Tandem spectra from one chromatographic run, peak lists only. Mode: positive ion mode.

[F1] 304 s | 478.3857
-----
472.184; 5
469.525; 7
467.030; 6
462.219; 6
461.228; 100
460.205; 61
456.288; 7
450.292; 4
449.147; 4
448.140; 29
447.260; 8
443.230; 15
435.379; 7
434.255; 9
423.258; 4
422.279; 4
418.256; 13
402.276; 4
377.180; 6
342.286; 4
337.260; 6
325.268; 3
-----

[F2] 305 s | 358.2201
-----
341.208; 100
340.143; 92
323.149; 6
322.232; 7
316.990; 4
315.916; 4
314.171; 5
312.175; 10
305.142; 4
300.829; 4
299.205; 31
298.154; 6
284.069; 5
271.082; 4
268.984; 8
267.301; 4
246.275; 6
238.034; 23
227.140; 5
224.134; 12
222.972; 5
115.114; 4
-----

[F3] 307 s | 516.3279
-----
507.588; 21
506.811; 13
505.591; 7
499.238; 100
498.185; 80
489.857; 8
487.140; 12
486.201; 15
481.234; 21
480.101; 18
472.077; 17
471.194; 10
456.045; 9
446.175; 7
430.890; 30
425.287; 8
404.926; 14
380.773; 9
379.969; 52
297.154; 7
117.117; 7
116.141; 14
-----

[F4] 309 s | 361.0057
-----
345.052; 7
344.093; 28
343.088; 100
342.377; 22
333.954; 5
333.187; 7
331.169; 15
329.017; 7
327.004; 33
325.184; 11
320.141; 6
317.084; 9
315.185; 7
313.000; 5
305.179; 5
303.126; 6
301.059; 13
299.168; 4
269.263; 4
263.253; 7
245.258; 4
225.009; 10
-----

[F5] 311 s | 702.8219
-----
454.898; 7
436.888; 3
378.922; 16
360.911; 100
342.901; 75
324.890; 16
266.926; 28
248.915; 54
230.905; 35
-----

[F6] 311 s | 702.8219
-----
685.740; 4
661.859; 3
626.774; 17
608.788; 100
436.828; 4
418.844; 50
-----

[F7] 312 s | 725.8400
-----
708.754; 23
702.795; 22
685.495; 4
684.800; 100
631.677; 3
-----

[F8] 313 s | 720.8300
-----
704.677; 3
703.785; 100
702.499; 10
679.963; 3
644.928; 5
626.760; 26
606.957; 7
436.816; 11
-----

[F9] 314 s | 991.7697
-----
983.239; 49
974.825; 100
973.792; 21
970.436; 11
968.860; 10
960.956; 5
950.734; 6
948.783; 7
933.541; 11
923.720; 11
915.701; 12
905.573; 5
878.169; 26
877.428; 11
855.668; 21
842.585; 8
749.748; 12
710.836; 17
709.086; 7
707.930; 13
705.886; 36
686.095; 22
-----

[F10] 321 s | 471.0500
-----
357.061; 45
355.045; 25
339.052; 11
337.035; 17
336.981; 100
325.035; 16
297.040; 12
296.032; 17
295.026; 10
279.030; 14
267.030; 23
265.014; 17
253.014; 8
240.999; 84
237.020; 17
222.989; 68
211.004; 33
192.979; 33
186.968; 11
174.968; 51
144.958; 16
136.953; 11
-----

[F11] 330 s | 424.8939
-----
416.184; 4
408.156; 5
407.157; 22
406.119; 12
383.915; 7
330.989; 8
310.921; 5
158.935; 100
-----

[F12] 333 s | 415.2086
-----
406.443; 4
398.025; 7
397.142; 11
295.073; 26
279.069; 4
277.065; 7
247.123; 3
133.001; 6
127.017; 7
119.046; 100
91.034; 3
-----

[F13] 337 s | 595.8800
-----
578.017; 18
520.916; 31
509.670; 17
459.905; 23
378.854; 18
335.839; 15
287.158; 16
252.961; 17
149.961; 18
108.044; 100
91.077; 15
-----

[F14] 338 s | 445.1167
-----
404.939; 7
398.852; 59
385.192; 8
380.842; 10
359.025; 100
345.935; 14
342.997; 5
341.015; 44
327.882; 13
324.985; 11
304.867; 18
292.890; 6
274.880; 5
251.949; 10
233.938; 8
225.042; 12
167.054; 8
158.963; 100
149.059; 6
149.044; 32
133.064; 14
91.057; 5
-----

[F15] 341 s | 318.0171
-----
300.251; 37
300.134; 7
299.241; 9
276.051; 6
255.118; 5
218.048; 5
213.183; 10
212.843; 6
180.009; 9
176.934; 5
158.993; 5
151.071; 100
147.044; 6
136.060; 8
110.988; 5
107.089; 7
106.085; 31
-----

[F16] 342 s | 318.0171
-----
301.159; 39
300.168; 100
299.365; 18
290.191; 6
283.300; 10
282.171; 5
277.114; 3
276.174; 4
274.269; 6
272.212; 6
270.177; 9
258.084; 6
256.093; 3
255.145; 6
246.116; 6
221.127; 4
213.201; 5
203.995; 4
203.103; 4
199.131; 6
151.048; 19
-----

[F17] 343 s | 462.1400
-----
444.023; 92
426.998; 19
420.968; 17
404.939; 39
402.960; 100
386.873; 44
385.923; 17
368.861; 14
367.912; 11
362.906; 48
309.950; 17
292.890; 14
291.937; 86
274.877; 13
268.923; 13
229.955; 12
205.955; 14
147.044; 13
134.067; 13
133.064; 20
120.088; 31
119.085; 69
-----

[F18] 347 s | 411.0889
-----
401.942; 18
393.932; 55
393.056; 100
389.845; 6
383.247; 12
381.253; 12
369.908; 21
369.112; 30
368.095; 10
367.315; 12
365.189; 7
351.146; 6
338.961; 7
337.204; 7
317.111; 13
311.215; 9
296.984; 56
293.099; 6
279.086; 8
275.196; 6
267.074; 7
158.970; 6
-----

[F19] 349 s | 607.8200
-----
591.342; 18
590.731; 100
589.270; 7
586.094; 4
494.104; 5
493.201; 4
-----

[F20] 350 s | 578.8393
-----
570.925; 12
570.151; 45
563.055; 18
562.084; 68
561.207; 100
560.417; 35
557.358; 11
556.288; 7
550.134; 10
549.348; 18
543.643; 25
542.627; 10
537.743; 16
533.368; 10
518.487; 9
508.197; 9
484.946; 11
483.423; 9
465.070; 50
447.997; 8
442.999; 15
158.927; 78
-----

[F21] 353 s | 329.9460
-----
321.239; 7
312.956; 31
312.035; 100
311.190; 33
306.949; 5
302.148; 4
299.307; 4
295.203; 4
294.228; 5
288.975; 41
286.126; 5
284.155; 3
273.215; 4
254.048; 11
253.060; 3
252.092; 5
226.025; 6
225.115; 7
216.174; 4
211.169; 4
199.071; 5
163.029; 5
-----

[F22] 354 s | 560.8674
-----
552.651; 9
544.199; 47
543.191; 70
542.202; 25
540.122; 7
532.976; 12
531.450; 14
530.314; 12
529.203; 10
525.202; 14
519.911; 8
517.411; 9
516.587; 12
515.299; 9
501.128; 10
499.322; 7
489.513; 9
466.938; 27
455.168; 8
447.083; 27
424.880; 21
158.888; 100
-----

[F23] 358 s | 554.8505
-----
546.877; 6
546.254; 7
538.001; 13
537.222; 47
536.308; 16
531.939; 3
525.193; 4
522.149; 5
519.179; 6
513.723; 15
511.381; 4
510.458; 4
509.178; 4
497.325; 3
494.917; 9
478.860; 11
460.862; 100
440.948; 14
-----

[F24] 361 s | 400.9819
-----
392.698; 15
391.854; 13
385.923; 16
384.124; 26
383.138; 100
382.320; 9
371.121; 28
365.248; 7
360.844; 10
359.946; 17
357.117; 8
354.966; 8
341.083; 7
327.116; 24
311.296; 7
306.930; 13
301.178; 14
300.182; 19
299.086; 8
287.076; 9
283.296; 9
201.098; 8
-----

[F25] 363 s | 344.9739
-----
328.944; 20
328.107; 21
327.079; 100
326.143; 20
315.037; 5
308.377; 3
303.947; 6
299.186; 5
289.229; 4
285.102; 8
275.124; 8
250.828; 14
231.091; 3
-----

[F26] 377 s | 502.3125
-----
494.328; 10
493.495; 13
485.870; 21
485.095; 100
484.211; 65
479.951; 18
478.895; 12
474.199; 7
472.344; 11
467.339; 9
463.132; 6
461.878; 73
460.874; 90
459.974; 12
457.812; 9
442.831; 9
441.696; 7
415.290; 9
407.984; 7
389.068; 12
388.091; 16
361.241; 19
-----

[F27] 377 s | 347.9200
-----
330.297; 31
330.055; 31
330.025; 100
312.018; 92
294.991; 32
274.934; 13
271.883; 18
270.956; 26
250.892; 12
247.760; 14
201.158; 31
181.122; 16
156.180; 15
136.059; 13
109.046; 29
108.044; 86
-----

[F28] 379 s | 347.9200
-----
339.084; 7
331.170; 22
330.106; 100
313.193; 5
312.193; 4
307.031; 12
304.017; 7
303.042; 4
302.050; 4
292.006; 3
287.027; 3
276.231; 3
267.121; 3
255.050; 4
253.910; 8
234.061; 3
222.218; 3
-----

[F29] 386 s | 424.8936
-----
415.935; 4
408.137; 9
407.109; 43
406.143; 18
397.219; 3
389.222; 6
383.994; 6
381.172; 3
379.166; 3
365.089; 3
349.122; 4
330.816; 9
310.997; 8
310.078; 5
158.893; 100
-----

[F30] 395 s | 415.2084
-----
398.090; 3
397.156; 12
295.075; 24
279.006; 3
277.130; 8
247.086; 3
132.981; 5
126.971; 7
119.043; 100
-----

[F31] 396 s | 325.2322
-----
307.090; 10
279.133; 5
255.113; 100
233.095; 4
211.104; 34
209.051; 8
165.060; 7
-----

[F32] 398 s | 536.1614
-----
520.915; 11
415.033; 33
395.855; 4
359.026; 14
344.974; 24
341.015; 8
326.963; 3
299.059; 100
281.049; 65
239.093; 5
223.062; 9
221.082; 11
167.054; 12
149.044; 41
-----

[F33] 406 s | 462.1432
-----
453.666; 3
453.058; 6
445.051; 100
444.086; 53
432.258; 7
427.193; 28
426.038; 3
420.893; 13
420.060; 4
418.262; 7
404.167; 3
367.891; 9
347.939; 6
-----

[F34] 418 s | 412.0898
-----
403.695; 11
403.020; 10
395.928; 7
395.105; 86
394.185; 100
393.189; 17
384.102; 8
377.176; 15
376.201; 11
370.999; 11
370.262; 7
367.956; 13
366.292; 14
352.264; 11
350.222; 9
348.102; 7
342.251; 6
340.287; 8
337.227; 10
329.994; 30
323.262; 34
298.073; 19
-----

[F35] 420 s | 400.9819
-----
392.803; 6
391.925; 7
385.946; 12
384.239; 22
383.193; 100
382.275; 10
373.243; 6
371.231; 29
365.158; 15
359.322; 6
355.273; 13
354.259; 7
345.165; 6
341.214; 6
330.983; 8
311.288; 7
301.205; 6
300.137; 10
299.242; 7
287.126; 13
269.100; 5
227.198; 7
-----

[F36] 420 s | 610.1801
-----
425.323; 4
418.992; 8
415.032; 8
400.982; 13
355.067; 100
344.974; 6
299.060; 20
285.008; 36
281.049; 12
239.093; 15
221.083; 30
167.054; 4
149.044; 14
91.057; 5
-----

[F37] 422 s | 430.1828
-----
360.026; 37
359.027; 11
342.016; 17
341.015; 5
325.984; 3
311.292; 18
279.085; 9
265.105; 6
233.149; 3
221.150; 6
200.891; 6
167.054; 4
150.043; 3
149.059; 13
149.044; 9
135.079; 7
134.067; 5
133.064; 28
120.088; 21
119.085; 100
98.983; 12
-----

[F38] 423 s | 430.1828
-----
413.136; 100
412.163; 13
342.047; 21
341.023; 8
320.894; 27
318.887; 14
311.275; 5
158.923; 4
120.051; 4
119.048; 9
-----

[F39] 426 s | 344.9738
-----
328.929; 12
328.160; 12
327.097; 100
326.076; 18
315.112; 7
308.993; 4
299.101; 8
289.124; 3
285.123; 7
273.165; 3
250.977; 4
-----

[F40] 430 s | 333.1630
-----
316.093; 100
315.127; 50
305.147; 4
297.192; 4
289.172; 4
287.195; 10
277.159; 4
273.137; 5
271.206; 3
263.179; 7
213.111; 37
196.112; 20
122.030; 5
-----

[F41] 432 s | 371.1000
-----
362.270; 4
355.021; 100
354.283; 10
353.110; 61
341.070; 4
335.153; 7
327.164; 5
325.262; 4
301.142; 10
300.116; 8
299.162; 3
283.117; 3
268.261; 6
259.105; 18
257.105; 3
256.172; 7
241.087; 7
128.981; 4
-----

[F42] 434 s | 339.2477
-----
323.143; 5
322.277; 38
321.154; 100
311.184; 4
309.191; 4
304.330; 12
303.174; 22
297.017; 4
293.142; 13
283.139; 5
279.187; 12
269.070; 76
266.976; 5
265.161; 6
251.280; 4
241.199; 4
233.107; 4
225.089; 12
211.027; 32
209.152; 4
196.966; 3
165.054; 8
-----

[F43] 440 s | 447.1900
-----
447.196; 3
361.023; 6
343.015; 4
251.159; 6
249.143; 4
233.151; 4
221.150; 4
158.963; 3
151.072; 6
151.065; 7
150.062; 26
149.059; 38
135.079; 4
134.067; 12
133.064; 31
121.091; 12
120.088; 47
119.085; 100
-----

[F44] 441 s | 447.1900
-----
438.519; 8
431.080; 97
430.212; 26
429.190; 100
417.252; 10
411.189; 6
402.945; 6
401.224; 8
387.072; 4
343.069; 5
327.087; 7
309.085; 5
307.214; 5
297.139; 8
296.171; 5
281.154; 9
279.140; 6
174.963; 4
132.944; 7
120.995; 6
120.035; 23
119.033; 35
-----

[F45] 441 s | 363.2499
-----
345.110; 7
344.973; 41
326.963; 7
307.107; 74
293.169; 9
287.045; 4
285.047; 10
269.033; 4
267.037; 8
265.174; 3
251.045; 100
201.036; 4
151.072; 4
149.022; 5
-----

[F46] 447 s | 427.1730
-----
410.094; 10
409.117; 100
391.288; 4
383.116; 14
338.202; 11
337.223; 12
333.057; 10
313.094; 6
312.215; 5
293.058; 12
281.070; 28
279.130; 13
277.110; 11
263.065; 30
259.084; 5
237.140; 10
149.042; 9
147.048; 5
132.990; 21
131.002; 19
129.086; 4
119.028; 10
-----

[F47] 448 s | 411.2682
-----
402.327; 14
394.212; 22
393.178; 100
383.012; 11
376.253; 6
375.258; 11
369.174; 12
367.211; 11
366.287; 5
365.214; 57
355.211; 5
335.214; 7
329.097; 7
307.240; 7
297.100; 6
271.148; 5
267.105; 6
265.167; 22
261.201; 7
243.067; 7
185.018; 25
133.065; 14
-----

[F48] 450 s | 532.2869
-----
523.837; 28
523.023; 29
515.929; 12
515.125; 100
514.201; 88
513.466; 15
505.163; 12
504.208; 21
502.265; 59
501.348; 10
497.220; 30
496.275; 10
491.865; 8
490.492; 11
489.301; 11
488.285; 11
473.288; 12
472.307; 23
471.251; 8
451.072; 13
445.272; 29
418.058; 14
-----

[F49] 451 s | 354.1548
-----
345.782; 4
337.195; 100
336.088; 63
326.101; 7
319.248; 11
318.140; 6
310.162; 9
309.178; 3
308.202; 8
297.123; 3
292.252; 4
284.229; 5
279.218; 4
278.107; 3
267.068; 19
266.233; 13
265.135; 4
255.123; 3
236.139; 5
220.164; 3
175.043; 28
163.133; 4
-----

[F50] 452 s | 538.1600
-----
522.914; 61
521.914; 75
520.022; 44
480.939; 11
478.958; 29
461.949; 19
460.947; 94
417.032; 52
361.023; 17
346.973; 31
344.972; 13
343.009; 14
301.057; 100
300.060; 42
299.059; 86
283.046; 60
282.050; 26
281.049; 59
221.083; 10
167.054; 18
151.040; 23
149.044; 73
-----

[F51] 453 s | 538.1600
-----
521.947; 5
521.107; 100
520.137; 33
519.348; 4
505.102; 28
496.925; 4
478.031; 3
283.025; 8
282.033; 3
281.059; 5
-----

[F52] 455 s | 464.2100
-----
455.168; 5
447.176; 100
446.138; 59
429.194; 8
423.002; 6
420.139; 5
418.241; 4
408.243; 5
404.110; 5
-----

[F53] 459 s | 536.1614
-----
520.914; 30
415.033; 11
359.026; 12
344.973; 33
341.016; 7
326.963; 5
299.059; 100
281.049; 63
239.093; 6
225.041; 8
223.062; 7
221.083; 11
167.054; 16
149.044; 53
-----

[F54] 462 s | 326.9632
-----
310.070; 7
309.109; 100
308.243; 12
299.173; 4
297.130; 7
291.129; 6
285.186; 3
283.173; 4
281.131; 22
271.090; 6
267.129; 5
257.171; 4
256.113; 10
255.173; 6
253.206; 6
251.065; 62
233.105; 5
225.158; 4
212.141; 3
211.091; 3
174.968; 4
133.050; 3
-----

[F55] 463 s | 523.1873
-----
514.855; 4
514.127; 5
506.188; 100
505.207; 67
504.437; 13
495.216; 3
493.284; 4
488.182; 21
481.943; 5
479.237; 6
477.283; 4
467.251; 15
463.245; 6
443.181; 17
438.199; 5
425.244; 3
409.171; 4
-----

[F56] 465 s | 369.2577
-----
352.204; 18
351.140; 90
341.117; 8
337.174; 5
333.152; 9
327.097; 22
325.168; 8
323.094; 15
313.091; 16
309.090; 11
299.094; 100
295.181; 5
293.058; 41
281.058; 9
277.136; 10
255.091; 88
241.083; 9
237.055; 6
209.048; 23
195.009; 20
165.039; 28
133.013; 28
-----

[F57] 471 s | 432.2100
-----
415.195; 87
414.141; 100
402.282; 7
397.200; 11
396.314; 7
374.319; 8
344.046; 12
343.086; 6
322.885; 36
321.966; 8
320.916; 49
319.021; 7
318.385; 6
312.217; 21
311.121; 13
280.076; 36
279.106; 27
252.089; 16
251.174; 8
135.108; 8
120.058; 42
119.025; 61
-----

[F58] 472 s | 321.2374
-----
304.045; 4
303.103; 22
291.244; 7
279.128; 10
275.240; 4
251.118; 100
221.175; 4
-----

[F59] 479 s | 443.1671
-----
426.151; 5
425.167; 59
424.332; 3
413.216; 18
402.088; 5
383.215; 5
309.038; 100
293.074; 12
291.043; 24
279.078; 10
162.977; 12
158.893; 7
132.991; 9
119.039; 43
111.002; 4
-----

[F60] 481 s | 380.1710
-----
374.933; 10
362.130; 13
334.237; 8
310.202; 15
309.200; 73
299.015; 100
279.191; 9
266.182; 12
265.175; 63
233.151; 11
201.042; 7
180.979; 15
167.065; 16
147.951; 6
107.966; 18
95.085; 8
-----

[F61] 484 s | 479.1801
-----
470.401; 10
463.025; 4
462.069; 38
461.095; 100
450.507; 3
449.260; 9
444.193; 7
443.296; 5
435.274; 3
433.175; 3
423.060; 6
419.081; 7
397.145; 32
379.319; 7
365.116; 5
361.062; 27
345.220; 7
343.110; 6
341.218; 3
279.069; 24
251.136; 31
119.026; 52
-----

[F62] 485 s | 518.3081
-----
509.945; 13
509.117; 10
501.182; 66
500.239; 70
495.939; 7
490.217; 7
488.374; 8
483.192; 17
477.961; 9
473.243; 6
472.289; 14
462.230; 8
455.202; 16
454.222; 7
443.224; 7
442.171; 100
431.245; 9
423.960; 9
418.236; 13
416.104; 11
377.176; 9
315.156; 5
-----

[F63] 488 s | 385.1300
-----
270.174; 23
269.170; 16
248.169; 7
247.165; 4
220.971; 37
210.117; 3
209.113; 6
202.961; 26
182.123; 4
181.118; 8
166.092; 43
166.080; 9
165.087; 100
-----

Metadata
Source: Homo sapiens
Acquired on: LTQ Orbitrap Velos
Preparation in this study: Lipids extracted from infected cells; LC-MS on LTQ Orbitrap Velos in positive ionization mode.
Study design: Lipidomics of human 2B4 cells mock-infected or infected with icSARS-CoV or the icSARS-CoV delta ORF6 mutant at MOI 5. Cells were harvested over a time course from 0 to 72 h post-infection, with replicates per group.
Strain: 2B4
Method: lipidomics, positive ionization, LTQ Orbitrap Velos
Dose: MOI 5
Time: 0 h post-infection
Treatment: icSARS-CoV delta ORF6 mutant infection
Material: cells
Project: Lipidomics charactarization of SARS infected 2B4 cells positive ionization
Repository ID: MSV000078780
